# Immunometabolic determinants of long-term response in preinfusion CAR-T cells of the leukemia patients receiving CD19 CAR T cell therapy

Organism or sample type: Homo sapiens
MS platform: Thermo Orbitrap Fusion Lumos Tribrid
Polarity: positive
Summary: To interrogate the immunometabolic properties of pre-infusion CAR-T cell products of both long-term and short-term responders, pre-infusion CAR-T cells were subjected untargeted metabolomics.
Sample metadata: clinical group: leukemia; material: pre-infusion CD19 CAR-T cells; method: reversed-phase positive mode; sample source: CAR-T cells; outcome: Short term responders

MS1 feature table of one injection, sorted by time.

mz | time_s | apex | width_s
957.7702 | 715 | 2.4e5 | 9
175.9543 | 715 | 1.8e5 | 4
482.3243 | 715 | 1.4e5 | 6
536.1657 | 716 | 9.7e5 | 23
879.7423 | 716 | 6.8e5 | 10
610.1845 | 716 | 6.4e5 | 21
881.7559 | 716 | 5.8e5 | 9
178.2815 | 716 | 4.9e5 | 3
732.5854 | 716 | 4.7e5 | 8
903.7272 | 716 | 3.5e5 | 7
599.5040 | 716 | 3.5e5 | 10
722.5564 | 716 | 3.3e5 | 7
771.6492 | 716 | 2.9e5 | 8
853.7264 | 716 | 2.7e5 | 9
684.2033 | 716 | 2.5e5 | 22
931.7500 | 716 | 2.3e5 | 10
329.1573 | 716 | 1.9e5 | 11
243.9418 | 717 | 7.4e5 | 7
883.5305 | 717 | 6.2e5 | 6
371.1629 | 717 | 4.9e5 | 5
538.1640 | 717 | 3.9e5 | 14
911.7298 | 717 | 2.6e5 | 15
928.5911 | 717 | 2.0e5 | 5
216.9227 | 717 | 1.2e6 | 5
832.5827 | 717 | 1.2e6 | 9
928.6834 | 717 | 4.9e5 | 5
447.9046 | 717 | 3.2e5 | 6
379.9169 | 717 | 2.5e5 | 6
786.6617 | 717 | 2.5e5 | 4
311.9293 | 717 | 2.1e5 | 4
819.5964 | 717 | 1.8e5 | 6
905.5941 | 718 | 1.0e6 | 6
118.0861 | 718 | 8.5e5 | 3
848.5392 | 718 | 7.9e5 | 5
885.5457 | 718 | 6.8e5 | 6
912.5644 | 718 | 6.2e5 | 6
907.5294 | 718 | 5.8e5 | 6
218.9197 | 718 | 4.5e5 | 6
859.5304 | 718 | 4.4e5 | 6
894.7016 | 718 | 4.0e5 | 7
878.5779 | 718 | 3.7e5 | 6
934.5469 | 718 | 3.6e5 | 6
721.5576 | 718 | 3.6e5 | 9
935.5595 | 718 | 3.5e5 | 6
950.6636 | 718 | 3.0e5 | 3
880.5901 | 718 | 3.0e5 | 6
1000.5180 | 718 | 2.7e5 | 4
902.6738 | 718 | 2.5e5 | 5
726.5092 | 718 | 2.4e5 | 10
599.6248 | 718 | 2.2e5 | 4
955.5284 | 718 | 1.9e5 | 2
929.5143 | 718 | 1.7e5 | 4
832.7005 | 718 | 1.6e5 | 14
922.6416 | 718 | 1.1e6 | 6
352.8978 | 718 | 4.1e5 | 5
921.6379 | 718 | 3.2e5 | 6
866.7036 | 718 | 2.1e5 | 2
916.5256 | 718 | 2.1e5 | 4
861.5442 | 718 | 1.9e5 | 3
834.5253 | 718 | 1.8e5 | 3
918.7003 | 718 | 1.7e5 | 5
838.5551 | 718 | 1.7e5 | 8
798.6323 | 718 | 1.6e5 | 9
755.6545 | 718 | 1.5e5 | 3
537.1664 | 719 | 4.9e5 | 20
881.5155 | 719 | 2.9e5 | 8
655.5653 | 719 | 2.4e5 | 8
897.7276 | 720 | 1.2e6 | 4
642.6660 | 720 | 1.1e6 | 6
294.9391 | 720 | 1.1e6 | 5
651.5352 | 720 | 1.0e6 | 6
812.5418 | 720 | 9.9e5 | 4
115.1229 | 720 | 9.8e5 | 8
933.5424 | 720 | 9.6e5 | 6
186.2217 | 720 | 9.5e5 | 3
608.8775 | 720 | 9.4e5 | 3
446.8878 | 720 | 9.1e5 | 3
822.6308 | 720 | 9.1e5 | 4
878.6796 | 720 | 9.0e5 | 7
625.5194 | 720 | 9.0e5 | 6
178.1227 | 720 | 8.4e5 | 3
378.9005 | 720 | 8.4e5 | 3
918.5414 | 720 | 8.2e5 | 4
899.6566 | 720 | 8.0e5 | 6
652.5384 | 720 | 7.8e5 | 5
653.5494 | 720 | 7.8e5 | 6
644.6815 | 720 | 7.7e5 | 6
420.8853 | 720 | 7.7e5 | 4
999.5152 | 720 | 7.5e5 | 4
906.6020 | 720 | 7.4e5 | 5
472.9022 | 720 | 7.1e5 | 4
194.1176 | 720 | 6.6e5 | 4
869.7011 | 720 | 6.6e5 | 3
142.1590 | 720 | 6.4e5 | 2
514.8757 | 720 | 6.4e5 | 2
799.6424 | 720 | 6.4e5 | 11
639.6470 | 720 | 6.2e5 | 6
923.7303 | 720 | 6.1e5 | 4
990.6289 | 720 | 5.9e5 | 4
488.8732 | 720 | 5.6e5 | 4
